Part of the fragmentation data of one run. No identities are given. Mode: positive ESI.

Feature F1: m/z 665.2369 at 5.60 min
337.104:100 351.119:79 352.124:22 338.109:14 663.419:13 353.128:8 663.340:8 311.187:8 365.141:8 350.966:5

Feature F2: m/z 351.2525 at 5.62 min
351.251:100 349.198:30 349.225:25 277.218:19 235.030:19 163.078:18 209.075:17 86.097:16 259.173:16 278.112:16

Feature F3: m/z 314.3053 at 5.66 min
149.060:100 296.297:54 266.287:11 150.063:10 297.296:10 105.034:9 109.102:6 95.085:5 97.102:3 141.127:3

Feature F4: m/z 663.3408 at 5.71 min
663.339:100 337.105:48 365.137:36 660.395:20 661.381:19 405.162:17 311.260:16 366.140:14 421.232:14 661.319:14

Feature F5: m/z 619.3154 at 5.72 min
619.312:100 337.105:31 617.367:19 307.226:10 499.361:7 539.350:7 460.353:7 539.425:6 617.266:6 335.211:6

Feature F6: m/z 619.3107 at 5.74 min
619.309:100 617.375:14 281.129:9 309.167:8 617.413:7 337.112:7 305.140:7 413.200:6 346.325:6 266.035:6

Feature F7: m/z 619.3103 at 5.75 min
619.313:100 337.106:13 539.414:9 617.369:8 500.363:6 232.021:5 347.160:5 351.190:5 499.355:5 617.429:5

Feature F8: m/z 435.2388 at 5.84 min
355.281:100 266.287:52 284.293:19 163.128:18 433.263:14 318.201:13 155.072:12 135.122:10 339.276:8 139.101:8

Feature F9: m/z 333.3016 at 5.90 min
149.060:100 105.034:17 150.063:11 100.066:7 151.098:7 309.218:6 268.894:5 121.103:5 206.152:5 149.130:5

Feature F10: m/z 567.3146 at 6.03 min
487.361:100 567.317:35 488.364:29 565.368:20 564.343:13 265.174:9 565.025:7 133.085:7 564.414:7 89.060:6

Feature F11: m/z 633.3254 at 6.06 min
633.326:100 337.106:13 513.377:9 177.113:6 553.433:5 337.201:5 365.138:5 338.103:4 133.089:4 317.209:3

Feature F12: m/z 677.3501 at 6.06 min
365.135:100 677.353:65 337.105:37 366.141:20 557.403:7 338.108:7 163.077:3 365.071:2 363.255:2 365.025:2

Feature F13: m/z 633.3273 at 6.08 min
633.326:100 337.108:16 513.381:12 337.208:11 89.060:6 338.114:5 553.431:5 514.380:5 365.134:3 304.241:2

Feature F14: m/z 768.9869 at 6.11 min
765.405:100 768.987:86 766.408:38 133.086:30 766.509:24 767.409:23 89.060:22 247.206:17 177.114:17 767.012:14

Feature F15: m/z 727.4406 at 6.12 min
727.438:100 724.960:52 725.459:37 133.086:13 177.112:8 89.060:7 716.448:5 291.237:4 221.140:4 243.155:4

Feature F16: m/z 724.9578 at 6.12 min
721.377:100 724.957:70 722.382:59 722.482:23 133.086:23 723.388:22 89.060:21 177.112:16 716.445:14 722.976:14

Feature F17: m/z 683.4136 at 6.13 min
683.410:100 680.933:48 681.437:39 177.113:11 89.061:10 365.138:7 672.422:7 221.140:7 133.085:6 337.104:5

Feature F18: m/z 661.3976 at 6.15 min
661.399:100 658.919:30 659.421:21 133.085:11 89.058:9 177.113:8 365.139:7 221.138:6 650.405:6 658.405:5

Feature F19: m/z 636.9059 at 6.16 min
633.325:100 634.330:68 636.907:53 635.329:30 634.431:18 337.103:16 133.087:15 628.396:13 291.236:13 319.228:12

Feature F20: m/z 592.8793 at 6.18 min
592.883:100 133.087:44 177.112:39 89.059:35 584.379:32 590.400:29 589.298:29 589.399:26 590.912:25 591.324:24

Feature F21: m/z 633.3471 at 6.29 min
337.105:100 338.109:26 319.228:10 371.212:5 631.425:5 320.223:4 629.896:3 339.111:3 618.451:2 341.208:2

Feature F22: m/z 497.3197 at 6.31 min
497.320:100 495.304:11 89.058:9 155.013:7 486.831:7 133.086:6 221.139:6 87.043:5 173.025:5 85.099:5

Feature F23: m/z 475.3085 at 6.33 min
475.310:100 473.346:93 133.087:13 85.099:9 89.060:7 464.311:7 177.113:6 473.279:6 221.144:5 166.092:5

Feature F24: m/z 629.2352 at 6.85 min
629.237:100 337.105:19 338.109:18 221.142:14 261.103:14 409.117:11 163.079:10 163.114:10 85.100:8 275.197:7

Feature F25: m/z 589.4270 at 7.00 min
589.432:100 409.349:34 410.353:9 587.378:5 427.357:4 81.069:3 293.213:3 587.431:3 494.320:2 310.322:2

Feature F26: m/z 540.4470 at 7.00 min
523.423:100 524.433:46 89.062:44 133.082:37 523.354:34 327.202:33 117.089:32 221.143:26 177.111:22 145.102:21

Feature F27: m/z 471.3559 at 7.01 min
471.360:100 453.343:44 454.353:27 143.074:20 383.337:19 425.334:19 363.173:17 125.102:14 245.191:13 286.267:12

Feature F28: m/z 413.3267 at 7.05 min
413.325:100 411.363:16 411.313:4 95.087:2 261.254:2 113.049:1 393.345:1 257.201:1 151.112:1 276.280:1

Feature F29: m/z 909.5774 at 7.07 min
909.580:100 906.610:20 905.627:19 907.607:11 863.568:10 365.137:10 211.105:6 267.111:6 524.786:6 479.317:6

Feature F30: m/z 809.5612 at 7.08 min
809.563:100 337.105:8 805.614:6 483.349:5 552.526:5 806.601:4 491.333:4 480.353:4 807.480:3 137.097:3

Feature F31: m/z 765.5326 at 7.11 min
765.535:100 449.300:16 450.306:5 337.067:5 763.478:4 761.601:3 337.104:2 365.137:2 567.810:2 451.292:2

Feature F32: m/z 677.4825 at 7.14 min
677.482:100 365.137:31 337.105:14 366.138:3 338.114:3 675.448:2 367.144:2 674.520:1 674.499:1 346.897:1

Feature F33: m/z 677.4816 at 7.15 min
677.482:100 365.136:48 337.106:24 366.139:9 338.112:4 675.462:3 675.427:2 89.058:2 674.545:2 407.278:2

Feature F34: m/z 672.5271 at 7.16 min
672.524:100 133.086:17 330.853:13 669.471:13 83.977:13 89.061:12 365.126:12 411.334:11 669.400:11 177.113:10

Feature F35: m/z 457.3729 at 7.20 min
439.357:100 421.346:87 455.350:63 440.356:24 422.359:20 437.349:14 85.100:12 257.193:11 439.263:11 423.338:11

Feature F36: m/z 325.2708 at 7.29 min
325.273:100 95.087:6 297.743:5 307.300:4 225.259:4 309.227:4 109.059:3 227.200:3 171.139:3 283.256:3

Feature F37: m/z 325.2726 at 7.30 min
325.271:100 269.132:6 119.088:5 142.125:5 151.158:5 123.116:4 263.244:4 310.322:4 308.248:4 172.987:4

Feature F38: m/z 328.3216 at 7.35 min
328.325:100 310.308:25 326.199:21 273.258:15 326.283:14 149.058:13 311.308:9 137.135:8 207.757:8 141.150:8

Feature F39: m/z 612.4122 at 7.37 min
612.409:100 609.458:22 233.175:21 610.419:18 425.350:17 321.236:16 159.115:14 133.098:14 117.095:13 297.248:13

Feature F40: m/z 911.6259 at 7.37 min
911.626:100 601.317:80 909.572:42 908.627:23 907.694:14 337.100:13 527.245:12 908.502:12 150.086:11 224.108:10

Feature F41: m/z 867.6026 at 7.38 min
867.605:100 863.654:8 864.583:8 863.558:8 865.538:7 865.651:6 818.115:5 177.110:4 652.375:4 519.358:4

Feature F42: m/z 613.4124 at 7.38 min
613.412:100 611.404:8 186.130:6 117.089:6 181.120:6 610.490:5 369.323:5 393.341:5 610.424:5 233.178:5

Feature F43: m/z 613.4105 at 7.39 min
613.414:100 186.126:8 394.354:5 611.390:5 133.099:4 593.002:4 610.431:4 99.044:4 395.350:4 275.121:3

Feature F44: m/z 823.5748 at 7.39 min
823.577:100 337.101:7 819.612:5 821.517:5 322.310:5 566.557:4 820.573:4 177.107:4 399.245:3 820.490:3

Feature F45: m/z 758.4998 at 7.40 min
758.495:100 283.266:41 337.104:39 443.319:17 755.478:17 184.072:11 365.135:11 371.200:10 209.115:10 392.142:10

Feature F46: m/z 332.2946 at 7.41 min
332.294:100 149.059:56 105.070:28 122.095:21 150.066:6 105.046:4 252.735:4 95.048:3 242.217:3 137.137:3

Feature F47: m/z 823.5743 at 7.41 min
823.573:100 821.509:10 820.554:8 819.606:6 566.552:6 820.659:4 497.322:4 567.563:4 338.177:4 803.518:3

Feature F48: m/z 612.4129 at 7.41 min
612.414:100 595.341:10 609.411:9 337.104:8 610.456:8 609.446:7 121.099:6 203.059:6 365.139:6 575.397:6

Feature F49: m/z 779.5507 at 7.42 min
779.549:100 337.108:9 777.490:5 150.095:4 337.083:4 463.307:4 777.541:3 776.609:3 298.266:3 775.605:3

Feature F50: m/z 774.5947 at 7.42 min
774.587:100 89.058:45 772.476:22 772.518:22 772.598:20 337.106:18 411.343:17 463.329:16 771.451:16 159.113:16

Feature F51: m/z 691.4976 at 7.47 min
691.493:100 337.105:6 689.416:4 689.513:3 164.930:2 189.134:2 576.463:2 688.437:2 339.118:2 379.209:2

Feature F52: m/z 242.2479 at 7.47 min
242.250:100 142.945:10 99.113:7 187.155:7 83.080:4 133.978:4 210.986:4 223.172:3

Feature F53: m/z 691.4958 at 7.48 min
691.497:100 337.113:13 689.466:7 689.439:6 688.556:5 333.160:4 124.119:4 345.197:4 312.386:4 365.139:4

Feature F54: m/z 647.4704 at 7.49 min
647.473:100 337.105:50 338.108:8 645.478:3 645.409:2 250.115:2 623.360:2 215.152:1 293.210:1 337.199:1

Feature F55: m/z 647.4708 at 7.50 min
647.472:100 337.105:68 645.410:9 338.109:7 644.422:2 337.011:2 250.112:2 141.067:2 119.087:2 133.081:2

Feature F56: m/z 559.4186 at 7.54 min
559.417:100 357.069:3 557.387:3 301.052:2 300.066:2 301.168:2 372.103:2 556.369:2 133.085:2 557.467:2

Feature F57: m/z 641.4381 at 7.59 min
641.437:100 639.456:15 215.143:8 117.094:7 338.108:7 639.419:7 302.209:7 175.132:7 559.411:6 337.108:6

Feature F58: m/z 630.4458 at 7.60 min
117.091:100 627.434:42 175.129:29 186.128:24 628.417:20 81.033:15 302.713:15 99.082:14 256.085:14 390.247:14

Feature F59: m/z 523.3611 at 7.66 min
523.360:100 521.347:50 211.094:5 313.272:4 520.370:3 267.129:3 179.037:2 428.757:2 109.103:2 417.760:2

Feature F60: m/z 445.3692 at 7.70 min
445.365:100 427.357:73 409.351:27 443.336:26 111.121:20 185.131:16 273.184:16 175.147:16 157.100:15 443.371:15

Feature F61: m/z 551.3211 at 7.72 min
551.319:100 549.377:55 548.384:11 365.159:10 123.092:10 173.135:9 101.070:9 141.093:9 265.107:9 491.344:9

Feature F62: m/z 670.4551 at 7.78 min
670.458:100 667.507:15 667.982:15 667.448:14 668.481:14 117.092:13 186.123:6 244.160:6 215.150:6 659.468:5

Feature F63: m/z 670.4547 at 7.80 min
670.453:100 667.983:11 667.454:8 668.501:7 667.503:5 117.091:5 186.128:5 331.216:4 659.468:4 603.409:3

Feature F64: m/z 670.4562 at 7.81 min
670.457:100 117.090:12 667.985:11 668.483:10 667.510:7 668.429:5 667.408:5 667.370:4 273.695:4 186.125:4

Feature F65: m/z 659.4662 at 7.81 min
117.093:100 215.145:58 186.126:52 233.179:42 657.535:39 656.528:37 244.172:29 291.214:27 657.482:25 115.074:19

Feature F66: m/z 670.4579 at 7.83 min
670.455:100 117.090:12 668.483:10 215.150:8 667.978:8 667.506:8 447.290:6 244.166:6 233.174:5 389.260:4

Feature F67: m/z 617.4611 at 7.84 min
617.456:100 615.417:20 428.361:12 615.471:12 614.432:10 337.105:9 109.100:8 151.103:8 101.068:8 458.515:7

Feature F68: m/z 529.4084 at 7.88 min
529.407:100 413.344:6 147.118:5 189.165:5 527.391:4 87.043:4 263.190:4 526.462:3 305.122:3 493.370:3

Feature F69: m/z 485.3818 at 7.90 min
485.383:100 483.346:8 101.075:5 482.356:5 209.121:4 81.029:4 163.150:3 483.309:3 389.233:3 434.370:3

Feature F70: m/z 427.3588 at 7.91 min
427.354:100 425.336:26 95.087:23 410.356:21 139.071:19 187.148:19 409.343:18 425.223:18 223.162:18 301.285:17

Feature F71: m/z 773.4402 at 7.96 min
459.325:100 460.326:27 337.106:19 461.329:4 771.484:3 771.531:2 398.472:2 593.913:1 339.121:1 610.477:1

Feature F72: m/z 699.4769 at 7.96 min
699.475:100 459.328:13 697.004:11 273.182:7 117.089:7 460.331:6 349.181:5 697.478:5 540.462:5 186.125:5

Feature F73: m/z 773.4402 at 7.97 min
459.324:100 460.328:34 337.104:15 461.330:8 338.107:4 771.524:3 769.530:2 459.503:2 184.071:2 133.087:2

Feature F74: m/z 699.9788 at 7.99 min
699.978:100 697.502:19 696.998:11 117.091:10 175.133:9 337.110:9 215.136:6 698.010:5 698.451:5 401.229:5

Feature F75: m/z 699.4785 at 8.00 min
699.476:100 697.007:23 697.502:12 273.189:7 697.450:6 175.132:6 117.090:5 349.180:4 233.180:3 487.325:3

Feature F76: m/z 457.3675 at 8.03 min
457.367:100 439.355:98 455.356:27 412.370:25 441.375:23 411.370:19 440.355:19 120.079:15 138.137:14 301.217:12

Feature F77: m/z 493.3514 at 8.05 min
493.348:100 491.367:12 491.303:11 209.129:10 101.066:9 109.102:8 240.943:8 453.329:7 165.082:7 184.075:7

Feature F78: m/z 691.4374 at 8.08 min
691.443:100 689.457:24 244.170:11 435.196:10 81.031:10 209.080:9 117.093:7 189.116:7 185.115:6 506.349:6

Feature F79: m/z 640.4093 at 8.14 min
640.411:100 87.044:16 638.436:16 637.440:13 637.929:11 200.128:8 258.167:7 145.085:5 213.109:5 203.131:5

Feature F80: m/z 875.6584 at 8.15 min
449.324:100 450.327:24 451.338:11 449.279:8 447.329:4 873.550:3 453.328:3 872.643:2 439.359:2 448.325:2

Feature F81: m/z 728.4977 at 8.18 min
728.500:100 726.022:15 726.516:14 117.090:9 175.131:7 186.123:5 718.011:4 725.498:4 273.205:3 166.126:3

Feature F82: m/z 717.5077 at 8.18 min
117.091:100 244.169:76 175.133:76 215.148:49 186.124:48 715.478:47 273.189:32 81.032:24 99.081:23 447.299:22

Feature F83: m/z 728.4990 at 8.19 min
728.498:100 726.527:18 117.092:16 726.020:15 725.479:7 725.524:7 717.510:5 726.465:4 108.087:4 175.134:4

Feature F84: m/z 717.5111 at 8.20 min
117.090:100 175.134:58 215.149:46 715.476:37 186.124:37 233.178:36 244.168:29 715.516:27 81.030:21 101.096:20

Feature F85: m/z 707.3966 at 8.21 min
707.397:100 365.136:79 233.175:29 175.133:29 705.453:25 117.090:24 184.075:24 704.635:21 204.153:20 366.132:20

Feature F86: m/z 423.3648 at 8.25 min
109.102:100 201.163:87 205.190:85 421.347:82 231.213:81 191.177:66 119.086:62 203.182:59 137.126:57 189.161:54

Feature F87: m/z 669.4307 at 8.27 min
669.431:100 666.954:23 667.455:16 87.044:13 599.430:9 81.031:5 227.126:4 621.400:4 601.433:4 646.979:3

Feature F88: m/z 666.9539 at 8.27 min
87.044:100 666.948:66 665.453:56 664.461:30 229.143:28 599.422:22 663.440:20 663.474:18 117.091:15 233.172:15

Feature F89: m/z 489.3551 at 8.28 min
489.355:100 233.115:42 487.372:8 234.119:5 411.363:4 209.120:2 487.441:2 175.114:2 235.127:2 349.282:1

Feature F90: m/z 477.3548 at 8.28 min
477.355:100 95.090:2 363.170:2 475.418:2 163.116:1 475.473:1 143.013:1 167.068:1 309.258:1 146.096:1

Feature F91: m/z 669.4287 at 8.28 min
669.429:100 87.046:20 666.954:20 667.454:20 599.428:9 666.459:8 229.142:8 666.485:6 117.093:5 200.123:5

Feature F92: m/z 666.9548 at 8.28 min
87.044:100 666.954:49 664.477:40 663.451:34 203.126:24 599.432:21 663.562:20 200.122:20 145.089:19 229.130:18

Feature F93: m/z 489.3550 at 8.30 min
489.354:100 233.114:61 234.123:22 487.383:19 411.367:10 487.340:9 249.067:8 207.100:8 411.342:7 235.134:7

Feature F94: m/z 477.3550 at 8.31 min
477.355:100 362.194:4 250.071:4 306.135:3 475.390:3 418.266:3 474.321:2 475.428:2 337.092:2 363.202:2

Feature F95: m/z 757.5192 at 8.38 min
757.522:100 755.043:20 755.543:15 117.091:5 233.176:4 754.513:4 746.525:3 244.165:3 747.023:3 175.134:3

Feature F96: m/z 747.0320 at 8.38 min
745.183:100 745.518:88 744.851:80 175.132:77 186.123:59 117.091:50 273.189:34 215.148:32 81.032:27 101.097:27

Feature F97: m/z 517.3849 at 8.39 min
517.378:100 261.148:39 515.358:28 262.142:10 233.110:10 513.507:9 515.411:7 261.115:6 140.105:6 249.051:5

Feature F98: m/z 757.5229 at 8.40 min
757.520:100 755.544:19 755.043:14 754.514:6 117.093:4 175.135:3 746.530:2 365.136:2 302.209:2 244.169:2

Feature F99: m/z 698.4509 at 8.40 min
698.453:100 87.044:27 695.979:27 696.472:21 203.129:9 287.192:8 81.031:8 184.078:7 695.541:5 255.152:5

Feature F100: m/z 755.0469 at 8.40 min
755.044:100 117.091:58 244.163:40 99.081:35 101.073:30 365.137:29 753.511:27 291.221:26 751.517:24 411.372:24

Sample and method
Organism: Homo sapiens
Instrument: maXis
Material: feces
Dataset: Danone fermentation study
Repository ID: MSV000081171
